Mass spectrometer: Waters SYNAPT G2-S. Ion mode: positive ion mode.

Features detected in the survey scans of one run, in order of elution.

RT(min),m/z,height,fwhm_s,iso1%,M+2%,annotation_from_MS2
0.61,164.921,4.4e4,20,-,-,
0.61,170.092,4.4e4,17,-,-,
0.61,109.076,5.1e3,20,-,-,
0.69,144.102,4.1e6,13,7,-,
0.69,114.066,1.5e5,22,-,-,
0.69,160.097,7.2e4,22,7,-,
0.69,166.084,4.8e4,22,-,-,
0.69,182.058,3.8e4,17,-,-,
0.69,365.104,9.2e3,22,-,-,
0.69,125.071,2.3e3,25,-,-,
0.75,212.103,1.1e4,17,-,-,
0.75,156.077,1.1e4,17,-,-,
0.75,552.187,6.2e3,12,-,-,
0.75,124.087,3.6e3,17,-,-,
0.75,101.060,2.3e3,12,-,-,
0.75,123.055,2.2e3,12,-,-,
0.75,205.068,2.0e3,12,-,-,
0.83,152.032,1.4e4,17,-,-,
0.83,153.066,5.6e3,20,-,-,
0.83,144.066,4.5e3,15,-,-,
0.83,204.086,3.8e3,12,-,-,
0.83,158.117,2.8e3,20,-,-,
0.83,258.980,2.1e3,17,-,-,
0.83,169.061,2.0e3,15,-,-,
0.89,215.016,1.1e5,17,6,1,
0.89,236.998,2.2e4,17,-,-,
0.89,211.071,2.1e4,17,-,-,
0.89,423.007,1.0e4,12,-,-,
0.89,267.058,8.8e3,17,-,-,
0.89,137.046,8.0e3,12,-,-,
0.89,252.972,6.4e3,17,-,-,
0.89,130.050,5.2e3,28,-,-,
0.89,393.982,4.3e3,12,-,-,
0.89,132.987,4.3e3,20,-,-,
0.89,142.086,3.8e3,20,-,-,
0.89,181.072,3.3e3,12,-,-,
0.89,165.066,3.1e3,20,-,-,
0.89,226.068,2.9e3,17,-,-,
0.89,328.956,2.8e3,12,-,-,
0.89,132.045,2.3e3,12,-,-,
0.89,124.076,2.0e3,28,-,-,
0.94,166.073,5.1e4,15,8,-,C6H8N5O+
0.94,262.128,1.3e4,16,-,-,
0.94,201.956,4.6e3,15,-,-,
0.94,312.116,4.4e3,15,-,-,
0.94,149.046,3.8e3,15,-,-,
0.94,231.145,3.6e3,15,-,-,
0.94,290.134,3.1e3,15,-,-,
0.94,580.219,2.6e3,20,25,-,
0.94,236.017,2.5e3,15,-,-,
0.94,404.996,2.4e3,15,-,-,
0.94,124.051,2.1e3,15,-,-,
0.94,340.103,2.1e3,20,-,-,
1.02,367.149,3.2e4,16,17,-,C17H23N2O7+
1.02,167.056,1.4e4,23,-,-,
1.02,202.118,1.2e4,16,-,-,
1.02,160.108,1.0e4,13,-,-,
1.02,146.081,8.5e3,13,-,-,
1.02,136.076,7.9e3,16,-,-,
1.02,235.119,6.8e3,13,-,-,
1.02,123.044,4.8e3,20,-,-,
1.02,165.055,4.6e3,20,-,-,
1.02,119.050,4.5e3,20,-,-,
1.02,389.131,4.2e3,16,-,-,
1.02,407.115,3.2e3,20,-,-,
1.02,247.107,3.2e3,16,23,-,
1.02,147.045,3.2e3,20,-,-,
1.02,215.139,2.7e3,20,-,-,
1.02,110.061,2.4e3,20,-,-,
1.02,311.073,2.2e3,23,-,-,
1.02,110.035,2.2e3,20,-,-,
1.08,344.058,1.3e4,13,-,-,
1.08,284.020,5.6e3,21,-,-,
1.08,122.097,5.0e3,16,-,-,
1.08,300.107,4.4e3,12,-,-,
1.08,262.037,4.3e3,23,-,-,
1.08,216.032,4.1e3,23,-,-,
1.08,306.002,3.0e3,21,-,-,
1.08,127.039,2.6e3,21,-,-,
1.08,204.063,2.1e3,12,-,-,
1.16,239.100,3.4e4,16,-,-,
1.16,241.155,2.1e4,32,14,-,
1.16,231.084,1.4e4,16,9,-,
1.16,325.053,5.3e3,25,-,-,
1.16,290.159,5.0e3,23,-,-,
1.16,261.083,2.6e3,13,-,-,
1.16,112.051,2.6e3,16,-,-,
1.16,198.074,2.3e3,21,-,-,
1.16,112.076,2.0e3,21,-,-,
1.22,247.129,1.3e4,16,13,-,
1.22,118.087,7.4e3,20,-,-,
1.22,367.063,4.9e3,20,-,-,
1.22,218.081,3.8e3,12,-,-,
1.22,269.110,3.7e3,16,-,-,
1.22,230.102,3.4e3,16,-,-,
1.22,185.067,2.8e3,16,-,-,
1.22,136.931,2.6e3,56,-,-,
1.30,174.124,3.7e4,15,10,-,
1.30,326.086,9.3e3,15,-,-,
1.30,144.066,8.5e3,12,-,-,
1.30,149.022,3.4e3,23,-,-,
1.30,150.056,3.0e3,20,-,-,
1.30,199.021,1.9e3,23,-,-,
1.36,276.144,2.1e4,12,14,-,
1.36,136.040,9.7e3,16,-,-,
1.36,222.037,3.5e3,12,-,-,
1.36,199.108,2.6e3,25,-,-,
1.36,341.047,2.5e3,16,-,-,
1.41,229.155,1.5e5,15,10,-,
1.41,153.066,6.2e4,12,7,-,
1.41,173.079,2.5e4,15,7,22,
1.41,125.024,1.7e4,15,8,-,
1.41,343.063,1.2e4,12,14,-,
1.41,180.981,6.0e3,23,-,-,
1.41,139.003,5.1e3,12,-,-,
1.41,261.098,3.6e3,15,-,-,
1.41,187.058,3.2e3,15,-,-,
1.41,142.087,2.5e3,15,-,-,
1.41,365.045,2.0e3,12,-,-,
1.49,260.149,1.5e4,16,-,-,
1.49,203.081,1.2e4,16,-,-,
1.49,182.067,1.1e4,16,-,-,
1.49,407.115,7.8e3,16,12,-,
1.49,257.113,7.4e3,16,-,-,
1.49,221.091,5.7e3,16,-,-,
1.49,218.139,4.5e3,12,-,-,
1.49,136.062,4.1e3,13,-,-,
1.49,166.050,3.8e3,20,-,-,
1.49,232.063,3.4e3,16,-,-,
1.49,157.075,3.0e3,41,-,-,
1.49,184.059,2.9e3,12,-,-,
1.49,268.104,2.9e3,13,-,-,
1.49,158.060,2.3e3,20,-,-,
1.55,154.050,2.2e4,16,-,-,
1.55,286.128,2.0e4,16,-,-,
1.55,139.050,2.9e3,16,-,-,
1.63,262.165,3.6e4,17,-,-,
1.63,183.051,2.1e4,12,-,-,
1.63,150.092,7.0e3,17,-,-,
1.63,311.072,4.6e3,29,-,-,
1.63,244.062,2.5e3,20,-,-,
1.69,167.056,5.2e4,13,-,-,
1.69,367.149,3.3e4,17,-,-,
1.69,223.105,2.3e4,17,-,-,
1.69,252.073,1.1e4,20,-,-,
1.69,384.114,9.7e3,20,21,-,S-N6-succinyladenosine; C14H17N5O8 [M+H]+
1.69,152.033,3.9e3,28,-,-,
1.69,180.102,2.8e3,37,-,-,
1.77,120.081,2.4e5,15,-,-,
1.77,166.086,2.7e4,15,9,-,
1.77,242.100,2.1e4,15,-,-,
1.77,256.118,1.9e4,15,-,-,
1.77,221.091,5.2e3,12,-,-,
1.77,325.052,5.2e3,15,-,-,
1.77,204.087,5.1e3,15,-,-,
1.77,184.097,4.5e3,15,-,-,
1.77,138.091,4.3e3,20,-,-,
1.77,110.035,3.8e3,12,-,-,
1.77,204.066,3.2e3,29,-,-,
1.77,339.068,2.7e3,37,-,-,
1.77,143.034,2.6e3,20,-,-,
1.77,197.043,2.3e3,15,-,-,
1.77,375.223,2.3e3,17,-,-,
1.77,213.086,2.1e3,20,-,-,
1.83,181.072,1.9e5,17,14,2,
1.83,303.095,3.1e4,25,-,-,
1.83,290.159,3.1e4,20,15,-,
1.83,346.222,2.0e4,20,-,-,
1.83,279.134,1.3e4,20,-,-,
1.83,223.095,8.0e3,24,-,-,
1.83,227.103,7.3e3,25,-,-,
1.83,171.064,6.5e3,17,-,-,
1.83,274.164,5.9e3,17,-,-,
1.83,240.123,5.5e3,17,-,-,
1.83,217.104,5.4e3,17,-,-,
1.83,254.102,5.4e3,20,-,-,
1.83,208.097,5.1e3,17,-,-,
1.83,353.083,4.7e3,25,-,-,
1.83,381.078,4.4e3,29,-,-,
1.83,116.071,4.1e3,44,-,-,
1.83,194.117,4.0e3,17,-,-,
1.83,263.101,3.7e3,29,-,-,
1.83,192.103,3.4e3,46,-,-,
1.83,175.086,3.1e3,12,-,-,
1.83,253.069,3.0e3,29,-,-,
1.83,213.073,2.9e3,17,-,-,
1.83,234.077,2.9e3,41,-,-,
1.83,209.092,2.8e3,20,-,-,
1.83,212.091,2.3e3,44,-,-,
1.83,224.091,2.2e3,41,-,-,
1.89,207.111,3.3e5,21,-,-,
1.89,126.092,8.1e4,24,-,-,
1.89,121.029,2.8e4,20,-,-,
1.89,173.081,2.7e4,12,-,-,
1.89,132.045,2.1e4,25,-,-,
1.89,302.196,2.1e4,17,-,-,
1.89,275.110,1.7e4,20,-,-,
1.89,314.159,1.6e4,24,-,-,
1.89,201.124,1.0e4,16,-,-,
1.89,129.055,6.8e3,16,-,-,
1.89,255.084,6.7e3,16,-,-,
1.89,130.050,6.7e3,20,-,-,
1.89,425.104,5.8e3,20,-,-,
1.89,255.134,4.7e3,21,-,-,
1.89,307.126,4.7e3,12,-,-,
1.89,267.133,3.9e3,16,-,-,
1.89,269.111,3.5e3,17,-,-,
1.89,229.119,3.2e3,29,-,-,
1.89,238.107,3.2e3,29,-,-,
1.89,257.099,2.8e3,37,-,-,
1.89,299.109,2.5e3,21,-,-,
1.89,286.071,2.3e3,24,-,-,
1.89,227.089,2.3e3,29,-,-,
1.89,178.086,2.2e3,37,-,-,
1.89,222.075,2.1e3,34,-,-,
1.89,156.077,2.0e3,25,-,-,
1.89,218.081,2.0e3,32,-,-,
1.89,413.105,2.0e3,29,-,-,
1.89,236.128,1.9e3,21,-,-,
1.97,211.058,1.4e5,13,-,-,
1.97,316.175,7.4e4,22,-,-,
1.97,151.039,6.8e4,21,-,-,
1.97,188.071,6.6e4,21,-,-,
1.97,399.125,4.9e4,17,17,-,
1.97,385.146,4.9e4,22,19,-,
1.97,146.060,2.9e4,21,-,-,
1.97,136.062,1.9e4,12,-,-,
1.97,144.081,1.1e4,29,-,-,
1.97,118.065,1.1e4,17,-,-,
1.97,213.123,7.9e3,17,-,-,
1.97,205.097,7.4e3,21,-,-,
1.97,123.044,6.8e3,17,-,-,
1.97,245.099,6.8e3,24,-,-,
1.97,423.089,6.1e3,17,-,-,
1.97,253.116,5.8e3,20,-,-,
1.97,143.071,5.7e3,29,-,-,
1.97,134.060,5.6e3,29,-,-,
1.97,153.055,5.1e3,17,-,-,
1.97,252.085,5.0e3,21,-,-,
1.97,176.071,5.0e3,21,-,-,
1.97,190.086,4.6e3,17,-,-,
1.97,197.092,4.5e3,24,-,-,
1.97,198.112,4.0e3,12,-,-,
1.97,128.071,4.0e3,12,-,-,
1.97,243.084,3.9e3,29,-,-,
1.97,273.059,3.9e3,20,-,-,
1.97,326.132,3.7e3,20,-,-,
1.97,183.113,3.7e3,20,-,-,
1.97,223.058,3.6e3,21,-,-,
1.97,439.120,3.3e3,29,-,-,
1.97,163.040,3.3e3,21,-,-,
1.97,194.081,3.1e3,21,-,-,
1.97,269.149,3.0e3,21,-,-,
1.97,210.113,2.9e3,29,-,-,
1.97,367.099,2.8e3,29,-,-,
1.97,132.081,2.8e3,21,-,-,
1.97,195.112,2.7e3,34,-,-,
1.97,139.039,2.6e3,21,-,-,
1.97,164.071,2.5e3,49,-,-,
1.97,225.074,2.5e3,37,-,-,
1.97,111.044,2.5e3,25,-,-,
1.97,165.091,2.3e3,49,-,-,
1.97,236.091,2.2e3,44,-,-,
1.97,437.104,2.2e3,36,-,-,
1.97,160.076,2.1e3,37,-,-,
1.97,125.060,1.9e3,29,-,-,
1.97,250.073,1.9e3,24,-,-,
2.03,317.120,4.6e4,12,-,-,
2.03,162.055,1.6e4,13,-,-,
2.03,288.180,1.4e4,13,-,-,
2.03,295.127,1.4e4,17,-,-,
2.03,235.108,9.4e3,13,-,-,
2.03,427.193,7.6e3,37,-,-,
2.03,325.126,5.8e3,25,-,-,
2.03,411.126,4.7e3,17,-,-,
2.03,427.155,4.6e3,17,-,-,
2.03,387.160,4.6e3,33,-,-,
2.03,327.141,4.3e3,33,-,-,
2.03,261.125,4.2e3,25,-,-,
2.03,425.141,3.7e3,22,32,-,
2.03,371.094,3.7e3,21,-,-,
2.03,165.054,3.5e3,49,-,-,
2.03,249.074,3.3e3,17,-,-,
2.03,193.049,3.1e3,25,-,-,
2.03,227.125,2.9e3,41,-,-,
2.03,289.125,2.8e3,24,-,-,
2.03,278.102,2.4e3,29,-,-,
2.03,240.086,1.9e3,37,-,-,
2.11,393.078,1.7e4,25,-,-,
2.11,407.094,1.5e4,17,-,-,
2.11,197.129,1.4e4,17,-,-,
2.11,149.060,7.1e3,22,-,-,
2.11,263.138,6.4e3,22,-,-,
2.11,423.126,6.3e3,13,-,-,
2.11,365.084,5.4e3,20,-,-,
2.11,209.080,4.7e3,34,-,-,
2.11,195.064,4.6e3,41,-,-,
2.11,409.109,4.1e3,34,-,-,
2.11,191.070,4.0e3,33,-,-,
2.11,271.098,3.8e3,20,-,-,
2.11,197.080,3.5e3,41,-,-,
2.11,163.075,3.0e3,41,-,-,
2.11,217.047,2.9e3,37,-,-,
2.11,273.094,2.9e3,29,-,-,
2.11,451.120,2.1e3,25,-,-,
2.11,285.129,2.1e3,33,-,-,
2.17,395.094,4.2e4,17,17,-,
2.17,330.190,1.3e4,17,-,-,
2.17,219.063,1.3e4,20,-,-,
2.17,342.190,1.2e4,12,15,-,
2.17,179.070,1.1e4,17,-,-,
2.17,137.060,1.1e4,29,-,-,
2.17,439.156,9.9e3,24,-,-,
2.17,147.044,9.0e3,41,-,-,
2.17,379.099,6.6e3,20,-,-,
2.17,192.065,4.4e3,13,-,-,
2.17,152.071,3.6e3,49,-,-,
2.17,276.084,2.9e3,49,-,-,
2.17,131.050,2.8e3,54,-,-,
2.17,119.049,2.7e3,46,-,-,
2.17,382.115,2.1e3,41,-,-,
2.17,441.172,2.0e3,42,-,-,
2.25,287.100,1.5e6,12,-,-,
2.25,130.050,1.3e6,12,-,-,
2.25,265.118,8.5e5,12,-,-,C13H16N2O4 [M+H]+
2.25,248.091,2.4e5,12,-,-,
2.25,136.076,1.7e5,20,-,-,
2.25,129.066,1.7e5,16,-,-,
2.25,147.077,9.1e4,16,-,-,
2.25,220.097,2.8e4,12,-,-,
2.25,267.122,1.2e4,16,-,-,
2.25,284.092,8.6e3,24,-,-,
2.25,340.175,8.4e3,16,-,-,
2.25,421.109,5.9e3,16,-,-,
2.25,202.086,5.1e3,17,-,-,
2.25,220.061,4.9e3,33,-,-,
2.25,304.078,2.7e3,24,-,-,
2.31,118.066,2.3e5,17,-,-,
2.31,202.048,2.0e5,25,-,-,
2.31,319.126,5.9e4,20,-,-,
2.31,177.055,5.2e4,12,10,-,
2.31,145.029,2.4e4,25,-,-,
2.31,123.045,1.5e4,17,-,-,
2.31,397.110,1.5e4,17,-,-,
2.31,243.134,9.4e3,12,-,-,
2.31,353.082,9.4e3,12,-,-,
2.31,180.066,8.7e3,20,-,-,
2.31,425.177,8.6e3,32,-,-,
2.31,293.100,7.1e3,20,-,-,
2.31,221.079,6.8e3,20,-,-,
2.31,350.086,3.0e3,63,-,-,
2.31,385.110,2.9e3,34,-,-,
2.31,313.161,2.6e3,24,-,-,
2.37,225.110,1.7e4,20,-,-,
2.37,196.095,1.7e4,29,-,-,
2.37,395.131,9.9e3,20,-,-,
2.37,391.100,6.3e3,20,-,-,
2.37,237.074,6.3e3,20,-,-,
2.37,443.187,4.9e3,29,-,-,
2.37,158.060,4.0e3,20,-,-,
2.37,326.196,3.8e3,32,-,-,
2.37,311.146,2.4e3,54,-,-,
2.37,332.075,2.1e3,25,-,-,
2.37,229.105,2.1e3,12,-,-,
2.37,219.101,2.0e3,46,-,-,
2.45,283.115,7.9e4,20,-,-,
2.45,302.196,2.9e4,17,17,-,
2.45,294.170,2.2e4,32,-,-,
2.45,470.201,1.4e4,24,-,-,
2.45,492.184,1.0e4,29,-,-,
2.45,146.060,6.2e3,17,-,-,
2.45,304.116,5.8e3,25,-,-,
2.45,107.049,3.2e3,37,-,-,
2.45,309.131,3.2e3,29,-,-,
2.45,469.203,2.5e3,46,-,-,
2.45,251.126,2.2e3,53,-,-,
2.51,381.116,1.7e4,17,-,-,
2.51,239.089,7.6e3,20,-,-,
2.51,367.136,7.2e3,17,-,-,
2.51,205.085,6.4e3,17,-,-,
2.51,269.135,3.4e3,37,-,-,
2.51,371.131,3.4e3,22,-,-,
2.51,135.117,3.2e3,37,-,-,
2.51,384.133,3.1e3,36,-,-,
2.51,191.105,2.9e3,12,-,-,
2.51,465.136,2.1e3,32,-,-,
2.51,403.099,2.0e3,37,-,-,
2.51,249.110,1.9e3,62,-,-,
2.59,369.151,2.5e4,17,-,-,
2.59,383.130,1.2e4,29,11,-,
2.59,471.219,3.1e3,42,-,-,
2.59,373.146,2.4e3,29,-,-,
2.65,374.084,6.0e4,13,-,-,
2.65,451.193,4.1e4,12,-,-,
2.65,199.021,2.4e4,17,-,-,
2.65,130.065,2.1e4,13,-,-,
2.65,241.104,2.0e4,13,-,-,
2.65,365.120,1.3e4,29,-,-,
2.65,176.070,1.2e4,17,-,-,
2.65,328.211,1.0e4,25,22,-,
